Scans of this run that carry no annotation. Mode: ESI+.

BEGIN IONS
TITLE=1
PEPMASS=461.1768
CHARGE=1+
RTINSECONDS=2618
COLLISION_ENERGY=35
209.0558 22
217.1004 12
245.0966 6
253.0957 5
268.1425 6
286.1283 7
314.1661 79
332.2105 100
398.2010 37
443.1575 22
444.2193 14
END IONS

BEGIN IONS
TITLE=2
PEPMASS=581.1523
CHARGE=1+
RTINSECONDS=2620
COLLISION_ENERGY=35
287.0690 100
449.1816 25
END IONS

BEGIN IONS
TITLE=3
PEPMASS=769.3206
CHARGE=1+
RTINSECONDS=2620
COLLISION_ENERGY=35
249.1923 43
250.2110 4
411.2408 11
589.4382 21
607.3578 18
608.3998 7
647.4577 4
721.1208 15
733.3271 4
734.1150 4
738.3438 5
739.2085 6
751.2509 100
752.3768 24
END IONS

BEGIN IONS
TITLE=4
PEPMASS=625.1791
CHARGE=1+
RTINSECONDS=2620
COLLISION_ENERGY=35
286.1951 5
295.1472 8
301.1797 100
313.0559 14
463.2374 22
606.6180 4
607.2422 25
END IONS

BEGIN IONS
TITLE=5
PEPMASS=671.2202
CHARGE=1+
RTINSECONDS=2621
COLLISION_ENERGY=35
313.9214 42
334.8244 41
352.8419 41
403.2214 22
417.3412 25
494.3569 38
495.4801 86
496.5718 75
509.2972 33
525.4229 66
543.1186 31
556.2967 34
576.2860 22
582.2787 34
582.8817 22
591.9185 22
627.5296 33
630.6533 39
634.4026 44
653.8090 100
654.7615 59
662.3166 27
END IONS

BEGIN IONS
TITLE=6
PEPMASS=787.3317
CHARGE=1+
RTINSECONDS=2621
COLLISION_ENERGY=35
249.0685 100
411.1456 19
739.2958 19
742.5186 5
751.1951 53
756.5995 20
768.9123 81
769.5303 67
779.1985 6
END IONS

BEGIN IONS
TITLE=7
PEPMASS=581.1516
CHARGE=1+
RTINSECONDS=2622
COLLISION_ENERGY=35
287.1068 100
449.0895 28
END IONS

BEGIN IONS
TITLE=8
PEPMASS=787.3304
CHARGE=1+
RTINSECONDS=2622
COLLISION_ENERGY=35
249.1853 78
411.0313 20
589.4338 7
657.1636 5
739.0596 8
751.3652 41
756.5473 6
769.2341 100
END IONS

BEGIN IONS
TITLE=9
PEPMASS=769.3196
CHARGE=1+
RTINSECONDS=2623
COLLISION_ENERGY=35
249.1513 35
250.0838 8
411.2529 4
589.2589 21
590.1945 9
607.3156 16
647.2654 10
720.6221 9
721.5052 14
738.7663 16
751.2462 100
752.2207 42
END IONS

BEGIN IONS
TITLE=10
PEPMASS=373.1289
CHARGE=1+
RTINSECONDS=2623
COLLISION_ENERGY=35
309.3054 5
331.1010 19
332.0439 100
337.1895 4
343.0850 8
355.2083 72
END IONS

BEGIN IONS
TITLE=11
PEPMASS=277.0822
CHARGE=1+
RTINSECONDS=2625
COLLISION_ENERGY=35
129.9557 34
130.9092 59
187.1925 12
188.0641 49
189.0666 47
204.9968 5
206.0569 19
215.0865 5
216.0824 36
217.0664 4
232.0893 10
233.0445 5
234.0616 36
235.2270 7
250.1783 6
259.1786 14
260.0576 100
END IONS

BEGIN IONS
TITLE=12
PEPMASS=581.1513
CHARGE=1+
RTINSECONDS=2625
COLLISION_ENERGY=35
287.0634 100
288.0728 15
449.0441 30
450.1040 6
END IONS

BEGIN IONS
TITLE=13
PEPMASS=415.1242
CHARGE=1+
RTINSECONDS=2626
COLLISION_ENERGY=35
151.0438 8
229.0287 6
247.1069 100
253.2816 5
264.9400 21
283.0962 26
343.0981 5
371.0014 6
379.1555 19
396.3665 19
397.1986 53
END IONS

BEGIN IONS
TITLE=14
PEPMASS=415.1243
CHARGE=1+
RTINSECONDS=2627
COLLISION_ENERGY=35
150.9842 10
229.0575 8
247.0740 100
264.9682 21
283.1092 19
343.1638 8
371.4069 6
379.0210 19
396.4633 16
397.1739 59
END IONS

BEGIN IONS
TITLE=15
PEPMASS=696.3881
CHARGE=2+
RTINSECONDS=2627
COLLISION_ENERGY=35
341.1551 11
446.3411 6
591.3810 9
593.6559 5
602.4438 6
645.1266 12
650.3254 61
659.1359 100
678.2579 5
679.4357 15
687.7644 19
801.4394 11
818.4992 16
819.6103 6
938.5644 21
939.7100 5
946.4857 19
947.5757 9
1051.6807 7
1075.5608 36
1076.6001 11
1203.6470 11
END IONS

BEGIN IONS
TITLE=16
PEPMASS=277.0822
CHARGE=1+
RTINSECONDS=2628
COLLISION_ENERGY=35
129.9394 33
131.0158 56
187.0349 8
188.0075 49
189.0080 41
205.0786 5
206.0813 19
215.1670 7
216.1237 31
232.1648 10
233.0973 6
234.1498 34
235.2218 7
259.1940 16
260.1019 100
END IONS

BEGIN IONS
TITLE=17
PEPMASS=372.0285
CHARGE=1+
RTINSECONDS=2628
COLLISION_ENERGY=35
331.0419 100
348.9138 5
353.2845 6
END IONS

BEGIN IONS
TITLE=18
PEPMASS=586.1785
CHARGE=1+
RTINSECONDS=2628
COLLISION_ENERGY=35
251.0052 5
277.1464 10
373.1607 7
378.1487 5
388.0704 15
406.3472 40
409.1931 18
423.9761 8
438.2593 7
439.2893 13
453.4247 11
457.2532 10
505.8564 15
513.6893 5
520.6349 9
523.3016 12
539.1559 5
540.8840 8
549.2848 17
567.2814 100
568.4207 71
576.4885 11
END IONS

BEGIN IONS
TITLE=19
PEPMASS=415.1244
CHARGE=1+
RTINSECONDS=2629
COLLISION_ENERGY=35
151.0182 7
229.1031 7
247.0177 100
265.0135 17
283.0073 22
343.1054 7
371.2918 7
379.1903 9
397.0342 70
END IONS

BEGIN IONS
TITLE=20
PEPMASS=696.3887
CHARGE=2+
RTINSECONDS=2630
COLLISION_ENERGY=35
341.1399 8
591.3227 6
594.1301 5
645.1684 14
649.9908 41
650.6099 22
659.1281 100
678.6873 5
679.4328 17
687.4134 5
688.1871 9
801.5601 10
818.4577 15
819.5035 6
938.5967 18
939.7026 7
946.4899 21
947.5407 7
1051.6697 8
1075.5591 32
1076.7004 11
1203.7537 8
END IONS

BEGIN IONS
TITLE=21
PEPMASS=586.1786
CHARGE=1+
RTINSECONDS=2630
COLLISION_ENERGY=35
320.2253 7
328.2356 8
378.9127 8
391.1915 10
406.4434 30
415.3962 9
418.2761 11
419.4041 12
425.0393 9
438.2703 6
439.3580 15
448.1256 7
457.3102 17
521.3062 21
537.4472 7
539.6158 7
541.1398 14
549.1454 12
550.3710 10
556.2487 10
567.6317 100
568.4154 50
END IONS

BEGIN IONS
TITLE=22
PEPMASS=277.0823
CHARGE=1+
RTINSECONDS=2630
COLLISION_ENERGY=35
130.0128 31
131.0228 49
186.9886 9
188.0181 43
188.9849 39
204.9613 8
206.0894 15
215.0039 4
216.0341 32
217.0683 4
232.1139 10
233.0335 7
234.0815 35
235.1935 8
259.1621 17
260.0777 100
END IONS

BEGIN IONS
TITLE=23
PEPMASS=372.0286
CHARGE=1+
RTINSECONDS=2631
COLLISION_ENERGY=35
330.9800 100
348.8275 7
353.2566 4
END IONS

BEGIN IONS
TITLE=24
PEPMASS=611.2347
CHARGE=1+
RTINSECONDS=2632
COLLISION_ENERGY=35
272.1327 16
327.0773 19
345.0497 34
369.3116 22
411.2889 16
431.1855 10
435.2114 19
449.3705 18
451.2718 16
471.2130 12
479.1632 16
495.2927 10
509.1389 10
539.2759 12
557.3984 16
567.1407 16
574.9784 32
580.2610 18
581.2454 10
588.8116 11
592.9976 100
594.0618 10
END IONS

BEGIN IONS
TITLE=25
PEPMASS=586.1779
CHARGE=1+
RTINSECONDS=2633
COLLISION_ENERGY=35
275.2395 15
312.9539 15
389.2996 18
391.1221 40
406.8999 15
409.1466 29
415.0483 20
424.3144 21
435.1780 20
439.3760 23
448.3088 19
479.8774 21
486.7388 16
497.2451 16
502.5904 13
521.9400 15
522.6796 17
541.4052 36
548.9178 28
567.2748 100
568.3229 78
576.7555 23
END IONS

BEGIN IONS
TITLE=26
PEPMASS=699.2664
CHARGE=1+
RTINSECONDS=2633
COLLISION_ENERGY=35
271.2299 7
309.1915 12
323.0906 4
407.2842 8
451.3046 15
471.2265 5
519.3572 7
522.2313 4
531.4114 5
566.2518 5
569.3864 7
611.2899 53
613.3453 34
655.2061 100
680.4003 6
681.3740 26
END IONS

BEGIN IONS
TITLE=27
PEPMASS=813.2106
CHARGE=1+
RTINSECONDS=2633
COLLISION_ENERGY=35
271.1586 51
403.2598 7
433.1714 6
519.2318 100
565.2279 4
645.3814 5
651.1620 82
663.2367 15
681.2383 9
794.5580 7
795.1597 23
END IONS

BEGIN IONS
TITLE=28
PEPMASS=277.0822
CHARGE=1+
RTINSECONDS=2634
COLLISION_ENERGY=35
129.9744 79
187.0483 44
188.0643 47
205.0359 21
215.0269 33
231.0323 13
233.0496 35
259.0869 100
END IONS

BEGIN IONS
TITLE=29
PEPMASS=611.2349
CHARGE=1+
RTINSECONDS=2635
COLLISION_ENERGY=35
286.9192 13
327.3147 13
339.2825 18
345.2103 22
368.9445 18
411.1857 31
431.1730 11
435.4849 29
448.1655 12
453.2288 49
481.2479 12
516.8531 15
521.1163 16
539.1031 59
557.1597 35
574.9814 44
580.3239 49
581.2929 33
588.6058 19
592.6757 100
593.3536 78
602.2758 12
END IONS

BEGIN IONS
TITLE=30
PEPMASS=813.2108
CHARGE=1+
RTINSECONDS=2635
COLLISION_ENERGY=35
271.1221 47
403.2604 4
519.1494 100
651.1639 73
663.2521 8
681.2215 5
795.1965 14
END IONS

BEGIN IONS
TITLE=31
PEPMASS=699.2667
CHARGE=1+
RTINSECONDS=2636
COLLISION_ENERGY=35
407.3669 12
451.2955 15
611.2577 35
613.4088 31
655.2465 100
680.7958 5
681.4794 9
END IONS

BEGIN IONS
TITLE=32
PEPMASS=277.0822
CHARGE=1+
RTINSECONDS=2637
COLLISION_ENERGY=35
130.0075 83
160.0624 4
187.0804 42
188.0607 50
205.0675 22
215.0544 38
231.0574 11
233.0388 33
259.0720 100
END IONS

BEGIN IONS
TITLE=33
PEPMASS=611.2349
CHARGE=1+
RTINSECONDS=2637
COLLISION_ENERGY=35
219.1595 9
295.0571 8
327.2057 29
345.0576 21
351.2184 10
369.2234 29
387.1551 7
411.2111 11
429.8271 7
435.1845 25
448.9941 9
453.3068 34
471.2483 18
495.3193 9
538.9866 37
546.2587 11
547.2236 9
556.9817 22
574.0435 8
575.0441 28
592.6320 100
593.3342 71
END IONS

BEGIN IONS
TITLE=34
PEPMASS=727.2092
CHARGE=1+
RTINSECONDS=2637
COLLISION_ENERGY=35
271.1275 100
272.1638 26
301.0640 18
403.2346 7
433.0904 50
463.2833 15
550.2195 14
565.1479 93
566.2089 6
594.5693 37
595.2972 54
641.1467 6
653.4256 6
658.5718 7
668.0853 8
677.0517 7
682.0224 11
683.2321 18
690.0528 20
691.4424 6
708.3109 26
709.0584 11
END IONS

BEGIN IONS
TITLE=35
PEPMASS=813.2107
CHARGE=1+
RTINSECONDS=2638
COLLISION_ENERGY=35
271.0793 44
403.1907 4
433.0894 5
519.2117 100
651.2380 73
663.2864 6
681.1624 5
795.2621 12
END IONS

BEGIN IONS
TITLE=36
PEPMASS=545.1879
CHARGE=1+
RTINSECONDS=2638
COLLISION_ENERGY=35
207.1400 15
220.1808 9
248.9689 11
292.9774 9
302.2620 10
309.1743 9
365.3981 12
382.0889 7
398.7191 6
406.8289 12
416.1672 10
424.9728 7
478.5107 6
480.3160 14
481.3593 11
500.3985 14
509.4258 6
526.1564 52
527.1093 100
527.7568 10
535.3017 6
536.2431 22
END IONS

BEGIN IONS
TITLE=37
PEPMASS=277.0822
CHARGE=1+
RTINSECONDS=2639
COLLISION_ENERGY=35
129.9469 80
160.1217 4
187.0511 43
188.0490 52
205.0150 22
215.0538 37
231.0646 10
233.0420 34
259.0556 100
END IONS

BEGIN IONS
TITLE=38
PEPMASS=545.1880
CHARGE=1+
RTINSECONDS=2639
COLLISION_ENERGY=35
207.0394 16
246.9207 14
248.9327 15
299.1400 21
302.1926 17
311.1989 8
313.2505 10
383.2433 15
398.6976 9
399.3073 12
406.4885 18
413.3381 8
424.8787 9
471.1950 16
480.3875 22
498.2422 8
499.3709 8
509.2250 19
514.2255 12
526.3254 59
527.3214 100
535.7540 43
END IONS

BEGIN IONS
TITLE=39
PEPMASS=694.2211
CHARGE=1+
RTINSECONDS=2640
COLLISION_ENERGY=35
205.0877 12
212.9612 12
230.9862 23
247.1394 29
273.0975 12
289.1588 22
339.1458 29
357.1049 25
375.0214 14
389.1931 10
393.0803 15
417.0030 6
425.0793 12
443.0364 59
446.1294 7
461.0992 100
479.0161 60
643.4780 12
657.3605 7
661.2677 12
675.2137 57
676.2825 22
END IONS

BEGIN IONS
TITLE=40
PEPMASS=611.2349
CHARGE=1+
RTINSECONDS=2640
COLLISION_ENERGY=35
257.1014 9
345.9986 15
376.1840 8
387.9711 10
412.2473 17
420.1707 9
442.7862 8
454.0428 8
465.3523 8
472.4057 8
484.4361 7
546.3266 8
547.0609 9
553.7386 8
568.1771 14
576.0541 9
576.6907 10
580.3084 10
588.3851 14
594.0850 100
602.8738 17
603.5356 20
END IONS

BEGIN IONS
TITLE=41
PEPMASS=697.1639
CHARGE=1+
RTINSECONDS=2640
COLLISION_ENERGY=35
271.1050 70
273.1398 41
297.1175 13
315.2310 62
339.1502 12
403.3416 15
433.1266 29
462.3946 8
463.1027 8
473.0435 12
481.0537 8
485.0297 17
491.0311 35
503.1312 100
520.9507 77
565.1539 77
633.0944 11
650.5103 22
659.0608 28
661.2341 16
678.2020 26
679.3309 54
END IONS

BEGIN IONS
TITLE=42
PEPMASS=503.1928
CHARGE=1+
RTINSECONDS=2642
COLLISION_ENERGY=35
311.1365 11
323.1813 31
341.2323 6
371.1390 6
373.0953 5
438.5378 9
439.4780 6
457.2951 13
467.2892 5
485.3902 100
486.3488 13
END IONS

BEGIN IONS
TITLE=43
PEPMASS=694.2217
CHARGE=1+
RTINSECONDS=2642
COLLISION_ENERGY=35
204.9899 8
213.0723 6
231.0331 10
247.1021 26
271.1454 11
273.1257 15
289.2117 31
320.9974 6
339.0544 20
357.0474 14
374.9752 9
389.2036 6
393.1474 23
425.0401 18
436.9640 6
443.1417 38
461.1371 100
479.0115 47
643.2806 10
657.1938 9
675.2162 55
676.2907 29
END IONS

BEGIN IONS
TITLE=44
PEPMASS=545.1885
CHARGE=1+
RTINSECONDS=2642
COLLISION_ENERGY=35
214.0623 11
248.9184 24
302.2600 17
313.0837 28
314.2137 8
364.0674 10
382.4021 15
389.0334 13
404.4504 13
424.6885 9
479.7106 8
482.4884 10
498.5728 11
499.4719 13
507.4068 8
509.1295 10
512.0344 13
514.9462 7
526.2762 71
527.3976 100
535.7162 14
536.3362 15
END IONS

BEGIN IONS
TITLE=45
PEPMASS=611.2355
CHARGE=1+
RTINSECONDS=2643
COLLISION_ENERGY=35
325.0293 20
338.0410 40
345.1824 10
345.9263 9
359.2356 9
364.2065 21
400.2133 22
419.2510 12
462.1785 16
482.5733 14
532.0086 12
538.4926 12
539.4360 25
540.1924 12
546.2947 11
547.3858 53
558.1638 42
563.1971 12
575.7573 21
589.9515 12
594.1863 100
603.0895 30
END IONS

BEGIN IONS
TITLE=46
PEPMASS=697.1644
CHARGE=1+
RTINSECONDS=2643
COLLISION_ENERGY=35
271.1568 86
273.1165 38
297.1353 15
315.1984 29
367.2783 11
381.1116 19
433.1968 31
463.1805 12
485.1270 16
490.8945 44
497.3851 10
503.1612 87
521.0236 60
538.5494 12
565.2014 100
650.5864 11
659.0016 20
661.1808 24
678.4533 31
679.3708 57
681.4230 10
687.7167 13
END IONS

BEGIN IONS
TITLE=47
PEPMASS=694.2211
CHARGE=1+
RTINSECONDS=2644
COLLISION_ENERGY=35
205.0871 13
212.9488 12
230.9644 9
247.0807 34
248.8969 10
271.1560 15
273.0542 18
289.1447 37
339.0815 32
357.0632 21
375.1381 16
389.2621 14
393.0157 23
425.0915 19
443.0073 55
461.0436 100
478.9222 55
643.3788 14
657.6269 16
661.2994 10
675.2263 61
676.3091 27
END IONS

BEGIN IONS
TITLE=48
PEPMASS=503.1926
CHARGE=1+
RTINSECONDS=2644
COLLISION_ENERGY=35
234.1040 6
311.2641 4
323.1981 34
341.2929 13
357.2080 7
381.3849 4
397.4557 8
429.1753 12
438.3724 23
439.4714 5
451.8570 4
457.2542 12
459.3078 6
467.3588 6
473.3747 4
480.1445 6
485.3023 100
486.3260 16
494.0827 19
494.9089 5
END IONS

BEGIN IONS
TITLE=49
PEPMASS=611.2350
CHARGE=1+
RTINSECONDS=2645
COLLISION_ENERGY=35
248.9183 16
307.2924 25
326.2910 15
328.0135 25
329.3218 16
344.1948 18
413.4636 19
449.1158 21
450.2266 75
454.4849 26
465.0421 18
487.9869 14
506.3110 15
530.8364 49
538.8640 39
539.5579 18
540.3212 17
545.6129 16
561.4974 17
594.3206 100
600.8134 44
603.5716 61
END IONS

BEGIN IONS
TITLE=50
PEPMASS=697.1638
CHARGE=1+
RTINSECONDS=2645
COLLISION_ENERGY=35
271.2196 94
273.1288 31
297.1479 16
315.1380 30
341.1297 9
358.1913 9
433.0967 14
473.2675 25
480.2955 16
485.2059 17
491.0185 53
503.1256 75
520.4175 20
521.0329 43
557.3242 10
558.8777 11
565.1944 100
643.0557 11
659.1528 39
661.3619 16
678.6654 20
679.4319 55
END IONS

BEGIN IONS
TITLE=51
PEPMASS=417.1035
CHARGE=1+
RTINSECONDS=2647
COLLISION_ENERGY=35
151.0149 8
169.0031 100
193.0433 9
211.0888 16
235.0871 14
277.1339 11
381.0541 11
399.2650 19
END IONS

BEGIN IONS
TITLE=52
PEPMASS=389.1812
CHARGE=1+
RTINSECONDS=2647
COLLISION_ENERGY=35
190.9532 4
209.0092 11
227.1119 4
353.2282 6
371.1884 100
379.8318 5
END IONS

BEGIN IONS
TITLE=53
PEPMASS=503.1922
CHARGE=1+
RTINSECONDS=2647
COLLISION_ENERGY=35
311.1901 6
323.2266 25
329.1955 4
341.1205 16
356.2908 5
357.4431 7
380.6503 4
429.4267 6
431.3106 11
438.2079 24
457.4310 12
459.2727 9
467.3593 12
485.2453 100
486.2861 15
493.8080 12
END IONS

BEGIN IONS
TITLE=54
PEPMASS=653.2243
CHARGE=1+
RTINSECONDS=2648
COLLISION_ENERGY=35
262.8499 7
271.1866 15
291.1794 6
313.1345 9
323.1584 20
325.2040 100
477.2914 22
519.0515 10
520.0186 9
521.2545 30
571.9748 10
579.4285 6
588.5858 11
604.7226 9
609.0887 32
617.0655 12
618.1057 10
630.1531 7
635.3193 81
636.3304 18
643.4230 17
644.5767 7
END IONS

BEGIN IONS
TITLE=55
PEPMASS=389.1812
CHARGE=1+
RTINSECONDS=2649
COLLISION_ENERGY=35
191.1486 4
209.0695 12
227.0656 8
353.2627 9
371.1587 100
379.8366 5
END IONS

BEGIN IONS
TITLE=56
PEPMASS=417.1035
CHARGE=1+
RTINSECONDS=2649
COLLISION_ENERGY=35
126.9173 4
150.9950 7
169.0071 100
193.0599 9
211.0763 19
235.0837 13
259.1180 4
277.1487 14
381.1172 11
398.2518 7
399.2130 26
END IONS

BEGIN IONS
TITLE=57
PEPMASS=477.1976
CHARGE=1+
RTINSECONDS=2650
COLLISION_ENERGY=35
233.0988 100
329.1468 5
330.3531 7
395.3379 5
459.2262 7
END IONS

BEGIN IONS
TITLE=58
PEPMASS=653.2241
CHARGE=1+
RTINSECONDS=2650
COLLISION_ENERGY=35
273.1584 10
323.3273 10
325.1429 89
339.3420 8
431.4247 11
469.3310 15
477.3537 12
501.2443 9
511.1688 8
519.8021 11
521.0468 42
547.6633 11
566.6457 11
570.1896 11
586.6966 12
588.7329 10
591.2571 14
617.4076 18
624.9628 11
633.9745 8
635.2691 100
636.3391 11
END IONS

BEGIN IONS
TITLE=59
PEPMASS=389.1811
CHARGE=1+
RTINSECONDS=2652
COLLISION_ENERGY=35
191.0900 5
208.9536 11
227.0927 8
353.2278 5
371.1536 100
END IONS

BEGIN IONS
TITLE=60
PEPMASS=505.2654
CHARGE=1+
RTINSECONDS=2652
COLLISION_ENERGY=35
236.2436 6
287.1823 11
343.2681 100
373.2624 21
374.0275 7
378.2988 8
389.8025 8
408.8439 11
422.7888 9
431.8023 7
440.8074 66
446.5411 10
447.2915 9
451.2605 8
459.2686 7
469.4892 9
472.8514 7
482.3670 8
487.2224 84
488.4861 8
493.0197 12
496.0097 39
END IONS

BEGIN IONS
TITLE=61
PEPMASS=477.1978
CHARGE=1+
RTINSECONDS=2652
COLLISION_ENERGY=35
233.1048 100
395.0904 5
459.2022 11
END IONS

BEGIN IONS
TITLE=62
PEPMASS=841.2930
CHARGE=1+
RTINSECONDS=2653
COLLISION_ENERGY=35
519.5139 32
536.1405 37
565.1998 45
592.5669 30
647.2908 26
661.2215 79
670.2745 47
684.2373 40
709.5626 32
711.8485 53
725.5707 27
760.3182 29
778.6295 35
796.0767 29
797.1959 100
804.3998 42
806.7492 24
811.4022 52
813.6583 40
822.2499 24
823.4736 76
826.7409 37
END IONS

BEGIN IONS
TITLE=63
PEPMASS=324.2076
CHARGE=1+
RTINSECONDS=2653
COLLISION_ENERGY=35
268.1568 100
END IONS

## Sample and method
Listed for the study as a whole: Petroselinum crispum, blank sample
Acquired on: LTQ-FT (Thermo Fisher Scientific)
This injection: organism: Petroselinum crispum; cultivar: Paramount; treatment: cultivation shelf grown, 34S labeled; tissue: root
Data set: LC-MS analysis of parsley
